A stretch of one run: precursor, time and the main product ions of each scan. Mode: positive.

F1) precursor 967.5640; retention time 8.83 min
strong (>30%): 967.560
medium (5-30%): 159.115 197.166 204.093 257.059 263.145 347.097 463.134 569.209 659.364 660.361 736.311 770.912 799.427 826.983 841.463 881.064 885.602 914.773 920.676 921.522 922.519 923.525 947.514 949.556 964.554 964.613 965.631

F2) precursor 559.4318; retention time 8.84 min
strong (>30%): 556.337 559.426
medium (5-30%): 143.086 146.058 149.127 158.961 173.119 253.079 284.104 288.919 289.250 296.123 326.349 358.953 360.879 369.265 374.215 411.974 432.731 487.382 491.300 513.385 518.104 545.416 556.416 556.498 557.343 557.620

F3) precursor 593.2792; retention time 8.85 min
strong (>30%): 593.276
medium (5-30%): 460.229 461.233 505.221 533.254 534.251 561.255 564.235 565.246
weak (<5%): 135.082 137.047 226.956 279.254 280.206 312.723 427.225 459.218 473.229 493.256 506.218 518.237 535.264 542.450 548.271 562.255 565.282 576.283 591.503

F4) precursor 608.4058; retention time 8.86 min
strong (>30%): 608.404
medium (5-30%): 145.098 147.116 208.136 221.090 239.151 275.207 297.181 355.283 361.201 362.287 370.884 384.830 402.908 416.247 436.262 471.756 530.235 532.235 559.233 560.911 572.329 577.253 588.493 589.507 605.383 605.433 606.866

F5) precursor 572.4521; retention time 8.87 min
strong (>30%): 572.447
medium (5-30%): 131.085 164.105 167.066 192.938 236.132 272.079 342.870 343.737 410.194 410.730 439.431 442.734 444.519 489.432 503.834 509.238 515.327 518.431 526.451 546.914 550.588 554.431 569.357 569.390 569.832 570.324 570.372

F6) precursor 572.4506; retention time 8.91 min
strong (>30%): 572.447
medium (5-30%): 153.132 158.962 204.147 254.098 259.205 263.865 277.139 301.115 316.093 362.283 368.229 373.273 376.227 401.836 412.252 441.135 509.252 509.788 511.605 524.375 545.327 549.873 555.437 557.324 569.815 570.333 570.461

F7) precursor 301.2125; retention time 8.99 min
strong (>30%): 258.250 301.211
medium (5-30%): 113.134 137.135 160.000 160.132 166.174 184.888 187.086 219.212 221.214 222.233 234.066 239.233 240.237 257.246 259.250 275.261 276.261 279.223 298.310 298.816 299.274 299.310
weak (<5%): 135.115 167.135 241.239 260.941

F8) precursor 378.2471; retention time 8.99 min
strong (>30%): 378.246
medium (5-30%): 304.209 332.203 333.205 350.212
weak (<5%): 137.034 139.045 166.070 178.065 179.070 196.170 206.105 224.143 252.141 262.160 278.155 290.156 301.207 305.211 306.224 308.169 309.165 313.205 331.217 336.202 337.305 344.257 351.220

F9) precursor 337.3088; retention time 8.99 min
strong (>30%): 337.307
medium (5-30%): 98.105 111.122 125.124 129.128 137.130 153.170 253.294 257.292 264.995 275.257 276.229 285.225 285.729 294.234 294.302 294.732 295.199 296.194 297.311 299.277 303.237 304.246 313.204 314.207 331.215 334.202 335.289

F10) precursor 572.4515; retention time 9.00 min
strong (>30%): 569.527 572.445
medium (5-30%): 145.107 161.100 207.101 231.109 231.142 233.153 234.143 254.163 257.129 257.244 301.209 313.207 319.258 331.170 345.273 374.276 429.767 436.224 448.211 503.436 515.403 551.508 569.418 570.329 570.443 570.530

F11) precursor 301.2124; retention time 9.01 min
strong (>30%): 258.248 301.210
medium (5-30%): 239.233 240.237 257.245 259.251 276.258
weak (<5%): 109.097 118.088 121.096 123.115 125.133 135.114 137.132 143.174 145.126 146.127 159.132 161.140 178.175 192.184 235.126 237.221 275.249 275.272 276.158 299.271 299.312

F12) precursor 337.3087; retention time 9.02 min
strong (>30%): 337.306
medium (5-30%): 97.100 191.177 195.172 257.244 265.255 275.256 294.229 294.731 295.194 303.230 313.203 331.213 335.254
weak (<5%): 93.067 99.081 123.124 125.131 135.118 142.166 157.160 209.199 213.211 265.182 285.221 297.238 303.266 314.201

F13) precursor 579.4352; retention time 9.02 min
strong (>30%): 301.209 302.211 579.429
medium (5-30%): 95.050 114.131 119.083 186.053 189.139 209.136 215.151 225.129 239.090 239.236 254.210 258.240 271.245 319.200 324.151 362.275 409.282 423.816 435.338 485.260 509.319 509.360 519.218 570.899 577.370

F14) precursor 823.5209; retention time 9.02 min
strong (>30%): 497.303 569.317 639.366 820.486 821.493 823.514
medium (5-30%): 142.068 184.077 227.057 239.232 281.072 349.199 383.132 415.153 498.311 567.277 570.331 573.393 640.369 641.379 692.389 693.376 735.425 775.442 805.489 805.553 807.521 819.476

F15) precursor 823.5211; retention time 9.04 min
strong (>30%): 497.304 821.502 823.514
medium (5-30%): 184.068 205.146 236.146 301.092 349.201 373.113 379.300 467.338 469.255 498.311 569.319 570.330 638.395 639.369 640.369 641.495 678.436 679.402 683.384 735.429 774.454 804.489 819.486 820.485 820.559

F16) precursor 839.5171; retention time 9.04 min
strong (>30%): 639.367 837.589 839.512
medium (5-30%): 165.049 184.075 185.074 256.108 276.164 304.189 305.242 352.230 383.227 400.214 497.307 512.410 601.409 635.369 640.372 693.414 694.426 695.407 751.454 753.791 805.506 835.637 836.557 836.619 837.494

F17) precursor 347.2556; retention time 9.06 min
strong (>30%): 347.254
medium (5-30%): 101.006 119.087 149.083 158.020 203.243 205.189 215.026 220.927 221.045 249.108 251.198 283.259 295.188 301.205 302.222 303.257 306.130 306.273 313.204 313.254 323.263 331.213 341.250 345.003 345.199 345.238 345.321

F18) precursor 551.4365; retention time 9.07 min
strong (>30%): 184.882 187.958 211.084 244.916 254.091 274.214 293.213 295.194 303.222 313.274 331.208 363.227 364.206 387.064 397.712 398.248 413.344 413.902 414.368 422.864 424.866 434.247 520.246 521.246 549.279 549.448 549.863 551.431

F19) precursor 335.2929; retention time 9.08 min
strong (>30%): 335.292
medium (5-30%): 108.085 109.094 161.134 182.164 200.019 207.095 239.236 257.253 262.135 276.734 285.296 285.728 287.178 294.228 294.353 295.193 296.197 297.956 303.236 305.719 313.204 314.736 316.199 317.214 332.228 333.189 333.269

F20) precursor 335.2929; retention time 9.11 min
strong (>30%): 335.289
medium (5-30%): 101.056 110.100 111.039 127.078 165.167 166.099 174.145 196.080 215.043 233.131 257.246 271.170 285.221 292.269 294.229 294.731 295.230 303.173 303.236 305.211 308.118 316.276 333.199 333.246 333.274 333.346 333.710

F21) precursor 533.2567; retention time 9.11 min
strong (>30%): 515.240 533.249
medium (5-30%): 109.102 147.024 234.187 236.165 247.123 261.166 279.229 324.065 339.264 374.772 397.263 456.222 459.246 475.225 489.249 490.703 500.224 505.263 514.333 516.248 517.235 517.269 518.243 530.374 531.297 531.474

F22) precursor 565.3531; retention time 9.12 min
strong (>30%): 565.349
medium (5-30%): 121.089 126.090 142.938 158.962 191.068 208.121 215.075 224.917 226.952 239.230 279.080 350.123 362.923 370.263 379.232 389.722 399.178 409.230 411.249 437.259 499.155 500.326 500.839 521.352 547.298 563.473 563.821

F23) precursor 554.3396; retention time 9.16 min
strong (>30%): 554.337
medium (5-30%): 254.091
weak (<5%): 129.074 149.127 241.180 250.159 251.088 255.097 256.090 257.087 274.148 284.104 297.108 321.231 327.288 350.154 352.141 356.322 381.306 410.032 428.275 444.762 478.411 486.863 497.283 513.265 519.441 552.286

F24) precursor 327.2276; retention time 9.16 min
strong (>30%): 327.225
medium (5-30%): 135.126 136.121 164.174 180.232 199.074 247.171 248.245 249.146 265.163 265.248 278.848 284.114 295.197 313.212 324.327 325.262 325.326 325.687
weak (<5%): 261.219 321.212

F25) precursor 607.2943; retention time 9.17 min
strong (>30%): 327.225 607.290
medium (5-30%): 328.230 533.254 534.253 535.266 536.273
weak (<5%): 339.228 340.220 347.666 433.233 447.213 448.233 459.220 460.222 461.224 473.226 506.282 519.224 521.216 533.314 537.273 578.249 590.294 592.282 604.407 605.402 605.446

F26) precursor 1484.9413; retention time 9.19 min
strong (>30%): 1484.927
medium (5-30%): 363.413 535.271 536.264 581.343 604.333 634.157 699.447 735.181 757.360 806.654 841.491 880.520 1468.074
weak (<5%): 392.277 579.232 1082.217

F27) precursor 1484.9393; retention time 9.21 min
strong (>30%): 1484.941
medium (5-30%): 1210.249
weak (<5%): 107.144 264.154 321.156 327.223 351.171 401.318 457.279 468.278 539.348 589.241 606.449 673.448 737.527 808.576 1003.526 1073.749 1112.607 1483.235

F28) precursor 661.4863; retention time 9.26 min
strong (>30%): 661.479
medium (5-30%): 109.097 134.061 161.094 176.109 182.080 183.073 235.126 292.113 332.674 339.284 368.754 393.823 417.985 418.750 429.262 438.220 439.371 466.340 524.419 580.987 593.503 624.628 638.871 658.391 659.212 659.403 659.638

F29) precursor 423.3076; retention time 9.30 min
strong (>30%): 113.016 121.100 123.111 131.090 133.099 137.154 147.123 165.160 171.080 173.017 207.181 238.044 238.161 250.165 288.928 295.201 295.245 316.196 322.270 331.213 342.196 349.164 352.235 353.038 370.241 381.228 419.278 421.739

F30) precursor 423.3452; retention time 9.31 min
strong (>30%): 423.342
medium (5-30%): 62.886 156.092 159.115 173.096 175.089 215.184 238.964 256.087 285.219 285.263 294.132 295.189 313.203 327.234 334.246 345.237 353.275 354.233 361.209 377.228 380.261 403.738 405.223 405.291 416.799 421.326 421.825

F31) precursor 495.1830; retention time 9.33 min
strong (>30%): 459.202 461.200
medium (5-30%): 226.947 460.205 462.204 463.198 495.177
weak (<5%): 112.990 145.100 191.148 228.063 239.126 243.147 314.763 354.131 364.247 374.657 377.208 383.231 419.215 439.220 444.224 457.120 459.395 461.077 490.911 492.297 493.321

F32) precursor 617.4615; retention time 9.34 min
strong (>30%): 617.458
medium (5-30%): 134.094 158.959 177.085 196.178 202.096 239.157 279.210 305.173 332.700 337.253 368.266 430.270 462.789 482.130 511.195 547.313 584.875 613.876 614.477 615.422 615.483 615.806 615.885
weak (<5%): 235.163 333.179 357.220 389.275

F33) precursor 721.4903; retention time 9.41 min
strong (>30%): 721.486
medium (5-30%): 384.185
weak (<5%): 148.069 157.101 198.115 221.101 239.117 265.137 295.122 313.151 316.235 351.238 356.281 394.180 443.297 447.331 461.342 463.436 464.289 572.371 587.170 598.821 635.677 655.164 703.468 703.500 719.494 719.946

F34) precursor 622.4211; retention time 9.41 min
strong (>30%): 622.417
weak (<5%): 96.089 134.105 187.105 192.146 221.093 283.128 302.270 307.856 312.135 313.150 314.150 332.359 338.278 370.263 377.390 380.688 428.233 434.496 441.093 455.314 468.838 478.345 578.281 591.368 599.328 619.334 619.463

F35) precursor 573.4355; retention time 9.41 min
strong (>30%): 573.436
medium (5-30%): 133.102 163.076 179.019 187.105 188.100 225.109 226.952 284.114 294.165 301.200 306.775 314.294 321.170 327.695 352.231 356.991 362.920 408.221 419.216 421.260 461.245 498.366 514.829 554.433 570.325 570.396 571.386

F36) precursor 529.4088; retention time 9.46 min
strong (>30%): 529.407
weak (<5%): 133.098 134.092 171.063 235.239 283.205 314.270 320.190 334.147 337.265 340.269 343.183 346.179 360.663 363.284 373.310 385.737 451.144 475.094 494.755 497.389 509.344 509.990 511.303 522.353 526.478 526.642 527.344

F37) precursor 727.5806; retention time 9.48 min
strong (>30%): 727.573
medium (5-30%): 166.089 208.170 226.947 286.036 362.169 378.136 424.214 465.349 467.364 468.366 484.266 497.699 519.100 524.831 526.966 538.991 570.538 587.251 681.357 685.437 702.772 703.400 706.478 723.541 724.549 725.417 725.565

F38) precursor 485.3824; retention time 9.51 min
strong (>30%): 485.380
medium (5-30%): 288.922
weak (<5%): 121.974 123.080 226.006 231.957 276.165 285.891 329.734 351.279 353.237 372.193 390.954 406.746 415.320 447.664 449.308 451.242 458.258 460.382 463.270 464.822 465.414 482.375 482.543 483.295 483.363 483.380

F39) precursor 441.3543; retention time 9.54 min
strong (>30%): 441.354
medium (5-30%): 95.083 101.040 136.935 143.098 155.010 155.082 207.139 233.080 237.102 258.187 295.204 301.212 325.246 359.210 377.306 381.353 406.237 421.403 436.258 439.319

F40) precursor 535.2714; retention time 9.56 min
strong (>30%): 533.249 535.268
medium (5-30%): 140.106 176.133 188.106 244.870 250.152 273.157 274.138 302.162 372.849 381.062 391.300 405.258 405.314 418.303 434.243 435.255 443.281 446.263 496.271 505.254 508.279 509.985 512.023 517.356 528.375 533.333

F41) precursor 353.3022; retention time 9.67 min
strong (>30%): 353.301
medium (5-30%): 113.132 121.100 151.143 174.985 195.139 199.127 201.146 203.129 212.085 226.946 241.161 247.095 256.165 268.166 269.223 295.277 301.902 313.289 314.290 318.329 330.717 331.300 331.887 334.237 335.223 335.793 350.242

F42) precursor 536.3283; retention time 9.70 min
strong (>30%): 536.326
medium (5-30%): 80.935 109.067 146.162 226.168 264.205 284.339 343.297 355.256 378.745 447.220 452.338 479.491 495.345 507.276 508.280 519.396 528.870 533.362 533.460 534.297 534.552
weak (<5%): 161.108 200.963 271.125 383.372 406.265 497.166

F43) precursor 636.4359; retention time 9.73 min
strong (>30%): 636.434
medium (5-30%): 158.961 194.104 219.088 226.953 235.103 266.001 277.144 310.134 311.289 336.290 350.223 361.284 362.925 366.219 383.306 430.910 431.275 536.344 543.911 571.294 581.268 597.474 598.423 631.895 634.369 634.428 634.554

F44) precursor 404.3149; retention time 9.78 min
strong (>30%): 404.312
medium (5-30%): 350.191 355.091 360.324 383.310
weak (<5%): 103.051 105.070 108.086 174.139 181.974 191.118 193.124 225.062 225.172 253.203 261.257 314.185 326.824 337.276 364.249 377.774 384.330 402.251

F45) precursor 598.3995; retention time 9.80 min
strong (>30%): 598.396
medium (5-30%): 134.096 158.968 179.139 183.122 194.121 200.148 203.076 254.249 256.268 284.295 289.186 296.296 400.281 426.822 447.289 461.776 477.267 484.263 528.884 553.352 587.398 595.306 595.392 595.429 596.511 596.875
weak (<5%): 152.070

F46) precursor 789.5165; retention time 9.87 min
strong (>30%): 789.513
medium (5-30%): 155.084 189.010 236.177 273.173 278.186 284.098 286.099 401.314 404.307 405.346 408.317 417.225 470.364 497.309 498.352 524.294 525.294 526.257 526.297 537.403 743.505 763.336 773.582 785.593 786.391 786.607 787.397

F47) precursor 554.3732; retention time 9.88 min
strong (>30%): 554.368
medium (5-30%): 158.960 159.118 175.102 185.112 188.168 227.030 245.097 253.288 265.166 271.101 278.143 285.091 299.029 299.067 310.312 337.261 356.852 388.020 395.351 411.230 488.264 519.523 533.387 540.462 543.891 551.628 552.470

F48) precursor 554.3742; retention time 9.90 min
strong (>30%): 497.284 554.374
medium (5-30%): 133.088 227.144 240.229 254.144 271.228 273.143 276.927 298.262 300.310 379.035 400.066 419.313 421.276 452.218 458.219 470.412 497.384 498.283 514.440 543.905 545.340 551.886 552.387 552.475 552.529 552.606

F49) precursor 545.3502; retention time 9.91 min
strong (>30%): 131.082 135.075 153.090 167.065 204.172 212.170 217.168 231.193 254.941 257.224 270.148 306.137 313.272 314.280 341.238 344.193 355.195 370.220 375.228 443.172 464.280 473.837 475.788 479.233 542.397 543.382 543.492 545.354

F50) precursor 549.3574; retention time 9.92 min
strong (>30%): 549.355
medium (5-30%): 497.287
weak (<5%): 121.044 161.115 172.044 254.141 268.294 274.148 276.142 287.215 313.267 318.955 320.215 339.154 368.236 377.261 399.298 429.304 449.267 474.488 477.264 498.286 546.485 546.876 547.352 547.396 547.440 547.493

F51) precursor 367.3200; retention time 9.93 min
strong (>30%): 367.318
medium (5-30%): 145.101 160.111 199.146 326.344 355.076
weak (<5%): 108.077 124.071 133.102 137.133 158.110 215.178 239.240 241.125 242.211 256.262 261.272 280.185 302.214 303.101 304.832 307.689 318.220 347.299 348.327 365.122 365.237 365.313

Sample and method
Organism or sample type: Cyanobacteria
Instrument: maXis
Preparation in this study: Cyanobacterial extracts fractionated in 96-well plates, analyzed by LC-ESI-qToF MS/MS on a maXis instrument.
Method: LC-ESI-qToF MS/MS, maXis
Study: Cyanobacteria
